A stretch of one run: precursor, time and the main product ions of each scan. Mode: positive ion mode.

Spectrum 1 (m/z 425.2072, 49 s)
135.0332 100
157.0822 51
163.9075 71
270.9042 49
299.1826 51
300.8995 53
313.1997 88
345.2630 59
359.2105 66
384.9212 83
402.2107 59
407.4206 58

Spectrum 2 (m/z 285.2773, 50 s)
97.1045 38
111.0838 49
111.1131 37
125.0885 34
153.1310 17
173.1593 45
201.1836 27
233.1560 32
233.2259 7
239.0276 43
243.0601 40
244.9411 34
265.2632 34
271.8451 39
283.1270 24
285.2781 100

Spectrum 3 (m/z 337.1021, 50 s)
225.1181 62
234.9128 73
243.8676 60
245.0408 100
253.0215 72
274.1174 68

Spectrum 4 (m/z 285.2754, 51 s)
99.0776 13
113.0538 34
159.1318 35
167.1801 34
169.0174 33
195.1765 34
233.2046 25
244.0665 27
285.2789 100

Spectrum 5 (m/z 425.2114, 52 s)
96.1009 26
160.0218 33
189.0086 5
189.1180 37
231.9146 5
291.0994 14
309.2285 24
314.2078 31
321.8032 19
327.1523 25
362.0186 26
377.1895 21
387.2324 23
425.2105 100

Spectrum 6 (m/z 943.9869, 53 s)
179.9236 14
308.9869 4
363.3945 29
486.2065 12
497.8261 26
497.9283 8
512.7735 16
585.0257 12
741.8315 25
829.2271 4
887.0276 15
910.0924 10
929.2925 9
934.1771 9
937.4223 10
943.9914 100

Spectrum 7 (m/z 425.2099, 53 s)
140.0468 100
146.0549 94
223.0800 78
284.8073 76
292.0884 45
311.0791 76
341.1993 69
365.1913 88
376.2353 88
400.2132 86
418.0750 75

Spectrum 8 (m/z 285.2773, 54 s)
125.0951 32
182.1597 26
186.1517 28
211.0496 27
215.2076 25
215.2747 30
236.9457 9
243.2307 23
244.9440 30
277.0214 30
283.2742 17
285.2763 100

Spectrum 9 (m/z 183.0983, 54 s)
89.9001 33
107.0802 26
111.9791 31
137.0993 45
141.9586 77
156.1422 37
159.9714 22
160.9648 42
161.9612 30
162.0144 37
175.0553 36
183.1007 100

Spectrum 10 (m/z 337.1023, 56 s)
119.0873 26
142.9756 14
177.0837 18
209.9870 35
219.0525 18
225.0404 18
225.1091 27
231.1756 26
239.0460 41
272.0091 19
303.3057 27
313.1115 7
316.9727 27
319.2020 23
322.0281 27
337.1057 100

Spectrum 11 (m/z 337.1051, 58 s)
78.9585 25
133.0238 18
151.0445 18
157.0795 16
174.9763 18
176.0838 15
183.0876 26
195.0818 19
203.0283 19
212.9245 26
218.0314 19
223.0858 13
239.8250 16
262.7856 12
281.1110 7
294.8192 31
295.1953 21
297.0276 18
303.1509 19
303.3104 16
312.0556 18
313.2134 19
321.3211 17
322.0314 24
335.1097 19
335.1312 22
335.2256 15
337.1023 100

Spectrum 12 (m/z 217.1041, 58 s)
104.0456 39
110.0623 41
113.9613 32
140.9125 31
142.8327 26
157.0820 12
188.0164 31
199.1391 42
209.1714 32
217.1013 100

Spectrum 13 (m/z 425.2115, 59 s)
203.1276 26
257.0485 11
296.6882 8
313.1184 28
313.9536 9
315.2563 18
323.2506 3
330.9321 18
365.1455 16
365.1797 11
423.2224 18
425.2123 100

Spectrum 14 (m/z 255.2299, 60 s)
166.0855 77
181.9153 58
197.1891 74
211.9846 64
218.8845 100
239.1444 75
253.1860 81

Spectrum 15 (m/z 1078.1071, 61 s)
119.1611 47
124.9437 5
138.0308 34
157.0847 100
158.0908 40
337.1122 34
460.9825 33
533.8391 46
713.1177 32
753.9528 18
793.0242 29
898.7493 25
901.7232 18
909.5336 44
921.3427 38
927.9517 31
943.9597 28
944.0086 30

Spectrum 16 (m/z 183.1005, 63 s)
97.9681 18
127.9563 27
137.0971 20
139.9599 18
141.9571 38
141.9778 22
143.9554 15
143.9912 24
150.0580 20
151.0388 28
154.1277 15
159.9728 20
163.9418 23
166.9768 25
170.1475 3
183.0984 100

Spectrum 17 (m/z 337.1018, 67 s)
91.0550 25
181.0815 25
191.1213 8
192.0111 14
224.1336 22
225.1180 17
309.1094 18
322.1960 20
335.2330 9
337.1002 100

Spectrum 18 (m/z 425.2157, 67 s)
132.9275 28
183.0985 24
199.0016 20
267.1596 24
313.2101 18
342.1412 17
355.2303 15
425.2118 100

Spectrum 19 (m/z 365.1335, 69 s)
111.1152 28
137.0550 31
183.0634 24
183.0957 14
193.8273 32
244.1036 24
252.1261 22
304.0248 26
306.8075 22
343.0214 19
365.1351 100

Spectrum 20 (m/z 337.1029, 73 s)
106.1001 12
133.0193 20
201.9776 18
205.0982 16
223.1038 21
224.0532 19
225.1061 22
227.1293 23
255.1343 17
265.2501 25
267.7780 20
276.0220 23
283.2944 3
293.0109 18
299.1239 23
302.0916 25
314.1477 24
318.9460 22
335.1164 14
335.1820 16
337.1004 100

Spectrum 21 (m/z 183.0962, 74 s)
91.0569 100
97.9693 67
98.9350 72
130.9613 60
139.9620 84
141.9561 84
158.9159 66
159.9765 69
165.0893 71
176.8824 22

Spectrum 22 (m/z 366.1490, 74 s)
210.0215 15
235.0775 15
323.8773 97
335.9951 72
345.1814 100

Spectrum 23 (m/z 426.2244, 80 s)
93.0697 96
104.9062 67
153.8782 50
183.1039 83
195.0875 44
225.0076 100
291.1606 85
331.2184 94
336.1849 56
337.1856 67
341.2399 65
342.1965 69
365.1876 19

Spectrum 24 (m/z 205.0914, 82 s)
95.9098 29
104.1106 30
118.0655 27
127.0483 23
130.0621 28
132.0803 24
144.0829 25
146.0586 26
159.0967 25
170.0582 19
186.9510 25
188.0682 100
189.0660 16
201.0284 4
203.0455 30

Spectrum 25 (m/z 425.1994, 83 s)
155.0062 82
377.0584 88
384.2227 100
407.2882 98

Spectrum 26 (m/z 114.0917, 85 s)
112.8593 20
113.0243 31
113.0729 11
114.0916 100

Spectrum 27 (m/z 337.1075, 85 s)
198.9569 27
225.0764 18
285.0965 26
337.1044 100

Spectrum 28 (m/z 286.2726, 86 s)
144.9626 59
149.0140 81
166.9281 100
180.0893 22
196.9350 36
196.9630 58
199.0326 39
245.0626 62
247.0107 39
255.1027 54
263.0118 45
271.0647 62
284.2468 29
284.2923 65
284.3307 57

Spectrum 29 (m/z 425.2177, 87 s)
222.9999 3
286.8938 21
290.1868 37
291.0995 15
423.2228 16
425.2139 100

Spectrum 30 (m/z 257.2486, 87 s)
127.0752 37
135.1141 27
165.2069 29
188.0165 31
200.9436 28
205.9971 31
215.9791 11
219.0937 21
223.0622 35
237.2154 22
239.1414 49
257.2467 100

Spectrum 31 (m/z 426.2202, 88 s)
178.0039 14
238.0592 86
314.3418 88
333.1518 74
339.7156 60
359.2442 91
362.1586 91
381.2747 81
396.9429 100
400.0857 58
426.2155 88

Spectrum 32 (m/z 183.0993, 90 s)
82.8847 17
97.9672 18
100.9306 10
109.0229 16
113.9663 15
125.0239 14
125.9871 7
137.0597 14
139.9549 10
141.9596 26
159.9683 14
168.0174 12
183.0983 100

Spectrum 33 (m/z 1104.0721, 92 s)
183.0957 100
386.0228 31
711.3012 6
774.7301 21
912.9523 31
939.8427 30
943.9919 28
945.0424 24
1065.8708 6

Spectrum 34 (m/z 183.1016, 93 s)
94.9648 5
97.9691 40
106.0181 43
111.0355 35
113.0898 24
125.0595 40
126.0699 44
140.9457 40
141.9543 50
142.9566 35
144.9913 15
154.0882 48
156.1371 35
159.9614 20
164.9794 12
181.0842 42
183.0987 100

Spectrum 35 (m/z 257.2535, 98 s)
98.0521 12
103.0735 90
129.0936 77
167.1544 100
197.1194 69
215.0589 73
223.1575 48
250.8701 56
255.1122 62

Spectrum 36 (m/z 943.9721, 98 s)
307.1949 10
432.9577 46
504.1211 57
504.6709 51
590.7059 49
592.8944 59
649.5767 100
653.8600 61
663.5913 52
691.9488 74
777.2592 48
783.1799 28
812.7408 97

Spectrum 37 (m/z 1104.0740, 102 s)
112.1034 25
181.0800 26
183.0984 100
184.0963 27
185.0454 22
190.9672 10
337.0941 21
426.9279 17
594.3148 18
798.3693 5
943.9828 26
958.7671 4
965.1315 20
996.9614 11
1032.7844 20
1080.7706 12
1083.9595 19

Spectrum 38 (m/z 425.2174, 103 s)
115.0966 20
123.0422 30
144.9720 23
150.0092 26
154.8945 18
174.9974 17
178.0331 36
225.1090 19
258.9442 36
287.1802 14
291.0891 30
300.3091 10
320.0950 32
327.1269 37
329.2759 25
341.1882 20
365.1418 23
365.1760 25
400.9141 32
425.2145 100

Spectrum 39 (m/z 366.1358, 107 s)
109.9852 12
110.0875 40
179.0305 27
192.7897 58
226.0658 54
231.0456 40
279.1026 46
316.8984 28
319.0954 39
344.9930 65
347.1776 35
364.2906 59
366.1362 100

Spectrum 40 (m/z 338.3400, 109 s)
112.0255 64
149.0114 74
223.1008 97
268.9713 60
316.1440 45
331.2146 100

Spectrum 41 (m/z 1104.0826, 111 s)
165.0970 24
183.0980 100
184.1396 10
229.0080 5
507.9939 31
598.7242 23
735.1143 23
751.2397 17
759.1432 25
763.8722 5
775.0078 23
789.6320 29
830.0989 26
851.2776 12
886.8679 11
943.9910 36
944.0515 31
945.0065 16
958.4596 31

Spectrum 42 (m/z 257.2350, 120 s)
97.0281 14
121.1007 61
121.1160 32
135.1143 81
149.1356 79
158.1317 91
163.0042 93
187.1662 72
240.0906 100
240.2417 56

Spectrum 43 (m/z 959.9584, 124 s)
501.2119 27
546.4262 15
565.1191 28
566.7906 32
693.3845 28
709.3979 39
712.9435 22
784.9806 5
816.8262 14
820.4308 32
832.0216 42
947.4684 10
950.9698 15
957.1421 37
958.0229 25
959.9592 100

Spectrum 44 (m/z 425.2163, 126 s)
177.9693 44
230.9576 98
264.7283 44
269.0855 78
276.9353 44
295.1714 78
315.1997 93
320.1982 80
358.2112 56
366.1921 100
382.2000 58
382.2273 91
408.0310 42
423.2141 40

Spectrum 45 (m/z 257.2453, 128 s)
100.8826 38
136.9200 40
145.9298 40
147.9032 18
197.0634 32
209.1571 30
219.2086 25
219.9371 16
225.1449 43
227.1022 23
241.1369 34
257.2457 100

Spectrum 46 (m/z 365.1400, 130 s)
86.0584 98
142.0823 100
156.2005 63
185.9646 75
301.1310 25
304.1954 65
321.9784 31
326.0591 56
339.9215 71
341.2218 60
348.1613 87
350.3037 79
356.2067 12
358.1967 75

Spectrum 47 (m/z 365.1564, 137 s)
133.9092 66
207.1357 83
239.0615 83
243.8770 45
253.8898 41
282.2671 62
308.2668 71
311.3637 100
314.3561 26
336.1339 50

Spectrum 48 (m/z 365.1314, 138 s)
89.8775 87
102.0033 61
105.0306 98
149.0186 80
234.9433 67
248.0064 85
272.8929 80
282.1566 74
309.1305 67
319.1451 100
326.9291 59
335.7216 72
338.2719 50
345.2481 94
350.7729 17
359.2368 63

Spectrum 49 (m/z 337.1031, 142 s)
176.0441 26
181.0759 32
223.7849 11
244.8006 26
244.9843 38
266.9706 26
273.0734 46
299.9709 24
301.1821 34
335.2144 39
337.1049 100

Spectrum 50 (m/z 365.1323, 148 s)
107.9449 21
152.0393 23
195.0623 15
211.0351 32
240.1365 23
256.8538 20
291.9522 8
316.6785 8
317.1852 28
321.2212 24
322.9966 17
347.1922 30
363.2008 26
363.2502 24
365.1362 100

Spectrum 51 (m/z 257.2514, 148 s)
143.0659 87
177.0544 46
222.2246 62
239.1228 47
239.1813 59
243.1406 34
243.2648 19
255.2010 41
255.2285 100

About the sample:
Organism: Homo sapiens
Mass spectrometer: maXis
Study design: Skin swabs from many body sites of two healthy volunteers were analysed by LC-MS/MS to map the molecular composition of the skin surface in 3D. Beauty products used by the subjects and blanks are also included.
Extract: ethanol-water (1:1)
Clinical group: healthy
Material: skin swab
Method: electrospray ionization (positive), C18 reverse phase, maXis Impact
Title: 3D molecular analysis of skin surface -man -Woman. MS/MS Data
